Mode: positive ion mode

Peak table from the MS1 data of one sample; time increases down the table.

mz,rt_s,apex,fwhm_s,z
720.060,129,8.2e1,4,-
315.999,129,1.6e2,9,1
691.106,129,1.5e2,11,1
590.036,129,9.2e1,12,1
316.082,129,4.8e1,5,-
707.099,129,4.3e1,5,-
691.114,130,1.5e2,11,1
590.026,130,9.9e1,6,-
720.065,130,8.3e1,12,-
684.178,130,4.5e1,8,-
1144.124,130,1.1e2,9,-
1093.119,130,6.6e1,8,-
1437.231,130,5.5e1,5,-
180.088,130,5.5e1,3,-
1096.128,131,1.5e2,8,1
689.106,131,1.3e2,8,-
705.104,131,1.3e2,8,-
1224.164,131,7.1e1,8,-
1546.155,131,5.0e1,4,-
412.008,131,4.9e1,4,-
764.140,131,6.1e1,9,-
1146.122,131,4.6e1,4,-
1467.184,132,9.4e1,5,-
931.059,132,9.2e1,5,1
1064.172,132,7.1e1,10,-
851.111,132,5.4e1,9,-
1095.132,132,1.6e2,9,-
1547.151,132,6.7e1,7,1
145.051,133,1.0e2,7,-
1600.267,133,7.2e1,4,2
1466.199,133,6.7e1,4,-
1599.793,133,6.3e1,3,2
1333.308,133,5.9e1,6,-
1786.813,133,5.7e1,5,2
1839.260,133,5.6e1,5,-
1748.312,133,4.7e1,3,-
1454.219,133,4.3e1,5,1
1494.229,133,1.6e2,4,1
1866.276,133,1.3e2,5,1
587.194,133,1.1e2,8,1
1466.182,133,7.3e1,8,-
456.156,133,6.8e1,5,-
1707.344,133,6.7e1,5,1
276.090,133,6.7e1,7,-
1747.827,133,6.4e1,5,1
1137.192,133,6.4e1,8,1
1748.332,133,6.2e1,4,-
1573.178,133,6.2e1,4,1
1333.283,133,5.6e1,5,-
1934.359,133,5.3e1,3,1
1708.335,133,5.1e1,5,-
1883.296,133,5.1e1,6,-
1639.763,133,4.5e1,4,2
1430.298,134,6.2e1,4,1
1510.237,134,5.8e1,4,1
1706.361,134,5.8e1,4,-
1640.255,134,5.4e1,4,2
785.059,134,5.2e1,6,-
1497.247,134,5.2e1,5,-
1840.234,134,4.5e1,7,1
931.072,135,9.0e1,5,-
609.102,135,7.8e1,3,-
1468.180,135,7.6e1,7,1
707.107,135,4.9e1,5,-
771.123,135,4.3e1,2,-
1145.124,135,4.6e1,9,-
1098.125,136,4.8e1,10,-
722.065,136,4.8e1,6,-
706.107,136,4.4e1,10,-
692.106,136,5.6e1,5,-
723.074,136,4.7e1,5,-
1018.181,137,9.7e1,3,1
318.058,137,9.0e1,6,-
348.020,138,1.3e2,4,-
429.982,138,4.7e1,7,-
286.141,139,6.8e1,4,-
178.127,140,1.1e2,4,-
520.007,141,7.7e1,4,-
174.095,142,1.0e2,4,-
439.041,142,6.6e1,4,-
141.960,143,8.4e1,12,-
691.149,143,6.9e1,2,-
151.079,143,5.5e1,4,-
191.035,144,6.7e1,4,-
147.049,144,5.1e1,3,-
208.063,144,8.5e1,4,-
594.146,144,5.7e1,3,-
228.074,144,5.5e1,4,-
508.150,145,9.9e1,3,-
208.059,145,6.5e1,3,-
343.039,146,6.7e1,3,-
516.164,146,4.9e1,3,-
358.000,147,7.5e1,4,-
125.022,147,7.5e1,3,-
322.115,147,6.2e1,4,-
359.005,147,5.5e1,4,1
143.036,147,4.4e1,4,-
138.054,148,6.5e1,4,-
445.993,150,4.3e1,6,-
750.054,151,7.1e1,4,-
463.960,151,1.4e2,7,1
127.039,151,6.2e1,4,-
460.956,152,1.5e2,6,-
463.967,152,1.1e2,5,1
462.962,152,8.3e1,7,-
626.002,152,8.0e1,4,-
871.011,152,7.7e1,5,-
867.995,152,6.1e1,5,-
408.045,152,1.5e2,5,-
312.076,152,1.5e2,6,-
360.058,152,1.2e2,3,-
602.071,152,1.1e2,4,-
869.003,152,1.1e2,4,-
1062.027,152,6.2e1,4,-
493.939,152,5.9e1,5,-
770.022,152,5.8e1,5,-
1034.078,153,4.6e1,3,-
167.092,154,1.3e2,4,-
121.085,154,1.0e2,3,-
149.059,154,4.5e1,2,-
394.200,155,5.2e1,4,-
141.959,156,6.2e1,5,-
344.080,156,5.3e1,4,-
158.080,157,1.5e2,5,-
358.086,157,5.3e1,4,-
341.044,158,7.7e1,3,-
358.091,158,6.4e1,6,-
973.217,158,5.4e1,3,-
532.053,158,4.5e1,3,-
686.077,158,1.4e2,4,-
687.083,158,1.4e2,4,-
137.022,158,1.2e2,4,-
657.127,158,1.2e2,3,-
252.073,158,7.3e1,3,-
688.097,158,5.9e1,4,-
1005.172,158,4.3e1,2,-
591.064,159,1.4e2,2,1
710.211,159,7.5e1,4,-
561.107,159,7.8e1,2,-
195.122,159,6.9e1,4,-
429.133,160,8.3e1,4,-
162.056,160,6.0e1,4,-
344.097,160,4.9e1,4,-
279.100,162,8.2e1,3,-
128.952,162,6.3e1,16,-
770.181,164,6.0e1,4,-
282.976,164,9.8e1,4,-
182.047,164,6.7e1,2,-
228.049,164,5.9e1,4,-
210.041,164,4.7e1,4,-
415.117,165,1.1e2,3,-
206.045,165,6.1e1,3,-
210.037,165,4.9e1,5,-
253.062,165,8.5e1,4,-
141.959,166,7.9e1,9,-
186.958,166,5.7e1,9,-
504.060,168,5.6e1,4,-
502.081,168,4.5e1,3,-
983.160,169,1.4e2,4,1
480.105,169,1.2e2,3,-
438.098,169,9.4e1,3,-
796.114,169,9.0e1,2,-
764.154,169,7.2e1,2,-
961.201,169,6.7e1,3,-
422.129,169,5.2e1,4,-
684.123,169,4.6e1,2,-
424.111,169,5.7e1,4,-
455.061,169,5.4e1,3,-
161.059,169,4.3e1,3,-
171.108,170,9.4e1,4,-
518.054,170,7.9e1,4,-
220.083,170,7.8e1,5,-
292.013,170,4.8e1,5,-
355.111,172,1.0e2,3,-
319.128,173,7.2e1,3,-
308.115,175,1.6e2,3,1
332.075,175,9.5e1,3,-
441.988,175,9.3e1,4,1
362.034,175,9.1e1,4,-
695.183,175,6.7e1,2,-
344.030,175,5.1e1,4,-
440.982,176,4.6e1,2,-
570.102,176,6.5e1,2,-
353.132,177,5.9e1,3,-
130.967,177,6.7e1,29,-
454.127,177,6.2e1,3,-
244.975,179,5.2e1,3,-
285.995,179,4.5e1,3,-
128.951,180,5.8e1,11,-
130.009,180,4.9e1,13,-
113.964,181,1.3e2,29,-
310.160,181,7.0e1,5,2
239.149,181,9.8e1,3,-
141.959,182,8.1e1,13,-
763.164,184,1.4e2,3,1
374.076,184,9.8e1,3,-
460.009,184,5.3e1,4,-
654.035,184,4.5e1,2,-
326.097,184,4.2e1,2,-
474.976,185,1.1e2,3,-
616.090,185,7.8e1,3,-
160.079,185,7.5e1,4,-
114.036,185,7.0e1,3,-
914.063,185,5.5e1,3,-
196.046,185,5.2e1,5,-
537.130,185,5.1e1,3,-
313.932,185,4.9e1,3,-
479.976,185,4.4e1,3,-
434.158,186,4.7e1,4,-
268.101,186,8.9e1,3,-
130.008,187,4.7e1,14,-
392.147,187,1.2e2,4,1
334.034,189,1.6e2,3,-
702.202,189,1.4e2,2,-
117.090,189,1.2e2,3,-
342.176,189,9.9e1,4,-
363.106,189,9.3e1,3,-
347.133,189,8.0e1,3,-
456.136,189,4.2e1,4,-
186.956,189,5.3e1,7,-
188.108,190,5.2e1,3,-
413.142,192,1.1e2,4,-
414.144,192,5.8e1,2,-
189.076,194,9.2e1,4,-
414.141,195,4.6e1,4,-
209.136,195,7.1e1,3,-
158.003,196,9.1e1,29,-
195.065,196,6.0e1,3,-
186.959,196,5.5e1,7,-
177.055,196,5.0e1,2,-
163.074,197,5.0e1,4,-
158.962,197,1.4e2,30,-
438.123,199,9.0e1,4,-
518.082,199,7.5e1,3,-
283.177,199,5.1e1,4,-
960.187,199,1.2e2,4,1
532.067,199,7.8e1,6,-
306.031,199,5.6e1,4,-
383.141,200,1.3e2,4,-
798.140,200,1.2e2,4,1
136.111,200,1.1e2,3,-
1004.265,200,8.4e1,2,-
1013.187,200,7.5e1,5,-
828.328,200,6.1e1,2,-
1403.396,200,5.7e1,2,-
749.164,200,5.6e1,3,-
1506.307,200,5.5e1,2,-
846.123,200,4.5e1,3,1
204.126,200,1.5e2,5,-
695.236,200,1.2e2,4,-
576.213,200,9.5e1,3,-
1357.345,200,9.2e1,3,-
1436.310,200,8.6e1,2,-
186.119,200,7.8e1,4,-
436.148,200,6.9e1,5,-
1484.372,200,6.4e1,3,-
1310.297,201,9.8e1,2,1
179.110,201,8.7e1,3,-
894.218,201,8.3e1,3,-
1488.221,201,6.1e1,3,-
1490.223,201,5.3e1,3,-
916.139,201,5.2e1,5,-
753.090,201,8.3e1,4,1
209.056,201,7.9e1,4,-
996.107,201,6.4e1,3,1
209.059,202,7.7e1,4,-
401.099,202,5.4e1,3,-
737.213,202,5.3e1,3,-
422.024,202,1.4e2,3,-
502.986,202,1.3e2,4,-
433.153,202,8.3e1,10,-
367.095,202,4.9e1,4,-
279.137,203,9.7e1,3,-
271.102,204,5.5e1,7,-
233.985,205,6.6e1,3,-
121.028,205,4.9e1,3,-
355.010,206,9.8e1,3,-
411.091,206,6.6e1,3,-
579.083,206,5.0e1,3,-
440.038,206,1.3e2,3,-
404.155,206,1.3e2,3,-
125.022,206,4.6e1,3,-
235.078,207,7.4e1,5,-
149.076,207,4.6e1,3,-
138.056,208,5.1e1,3,-
120.043,209,9.8e1,4,-
141.959,209,6.8e1,16,-
269.102,210,7.0e1,3,-
128.952,211,6.0e1,23,-
457.114,211,8.9e1,5,-
173.073,211,5.7e1,3,-
352.151,211,4.9e1,3,-
173.070,212,7.7e1,3,-
757.223,213,1.1e2,3,1
193.051,213,4.9e1,3,-
102.013,214,4.4e1,18,-
280.138,214,1.1e2,4,-
327.200,215,5.2e1,3,-
353.132,216,7.8e1,3,-
539.133,217,7.3e1,3,1
277.167,217,7.7e1,3,-
546.140,219,5.7e1,3,-
186.957,219,5.6e1,21,-
130.008,219,5.3e1,18,-
130.967,220,7.2e1,23,-
141.958,220,6.5e1,5,-
219.103,221,1.1e2,4,1
322.113,221,6.2e1,3,-
340.121,221,5.3e1,3,-
351.107,221,5.3e1,5,-
130.159,221,6.0e1,4,-
386.119,221,4.3e1,4,-
125.023,222,8.8e1,3,-
158.003,223,8.5e1,8,-
648.083,224,6.2e1,2,-
794.140,224,4.5e1,4,-
176.057,224,9.5e1,3,-
380.078,224,8.4e1,3,-
489.992,224,8.2e1,3,-
779.190,224,6.1e1,3,-
419.101,225,5.6e1,3,-
649.089,225,5.0e1,4,-
372.117,225,4.6e1,5,-
397.031,225,8.0e1,4,1
344.115,225,7.3e1,2,-
477.989,225,6.0e1,3,-
311.081,225,4.3e1,4,-
370.117,226,4.6e1,5,-
293.115,228,5.6e1,3,-
252.108,228,5.1e1,3,-
399.191,229,8.1e1,2,-
174.969,229,6.1e1,5,-
673.124,229,1.3e2,3,1
1059.248,229,1.3e2,3,1
550.192,229,1.1e2,4,-
599.156,229,7.4e1,3,2
992.761,229,4.7e1,3,-
145.049,230,1.2e2,3,-
1212.294,230,1.1e2,3,-
378.024,230,1.1e2,3,-
1572.470,230,8.8e1,2,-
163.063,230,8.4e1,3,-
792.717,230,8.0e1,3,-
418.174,230,8.0e1,4,-
432.187,230,7.7e1,3,-
606.648,230,5.8e1,3,-
799.706,230,5.4e1,2,-
1766.020,230,5.2e1,2,-
289.089,230,4.5e1,3,-
662.114,230,4.4e1,3,-
331.118,231,7.0e1,6,-
561.175,231,1.4e2,3,1
739.209,231,8.9e1,6,1
889.174,231,7.9e1,2,-
923.130,231,7.6e1,2,-
385.115,232,5.4e1,8,-
398.116,232,1.3e2,3,-
783.230,232,1.3e2,3,1
382.099,232,1.1e2,5,-
931.124,232,1.0e2,3,-
219.061,232,6.9e1,4,-
415.116,232,6.7e1,3,-
381.112,232,6.5e1,5,-
269.061,232,5.3e1,4,-
1012.077,232,5.0e1,3,-
1355.276,232,4.8e1,2,-
595.175,232,4.7e1,4,-
421.104,232,4.6e1,3,-
452.031,233,1.0e2,4,-
308.111,233,9.0e1,3,-
383.118,233,7.7e1,4,-
423.081,233,9.6e1,4,-
266.126,234,6.4e1,3,-
194.131,234,1.1e2,3,-
174.095,234,8.2e1,2,-
195.124,234,6.2e1,4,-
452.117,235,8.9e1,3,-
227.166,235,6.0e1,3,-
128.952,236,5.1e1,6,-
557.057,236,4.6e1,3,-
186.957,236,5.1e1,4,-
373.127,237,1.1e2,3,1
741.227,237,1.3e2,3,-
409.106,238,1.5e2,5,-
320.017,238,4.7e1,4,-
223.054,238,4.3e1,5,-
525.205,238,1.6e2,3,1
418.169,238,1.5e2,3,-
664.110,238,1.5e2,2,-
226.081,238,1.5e2,4,-
175.039,238,1.2e2,3,-
826.168,238,1.0e2,4,-
611.164,238,9.7e1,3,-
602.093,238,8.1e1,3,-
791.275,238,8.0e1,4,-
242.104,238,6.4e1,4,-
1212.296,238,5.9e1,2,-
599.148,238,5.3e1,2,-
668.130,238,4.7e1,3,-
127.040,238,4.3e1,5,-
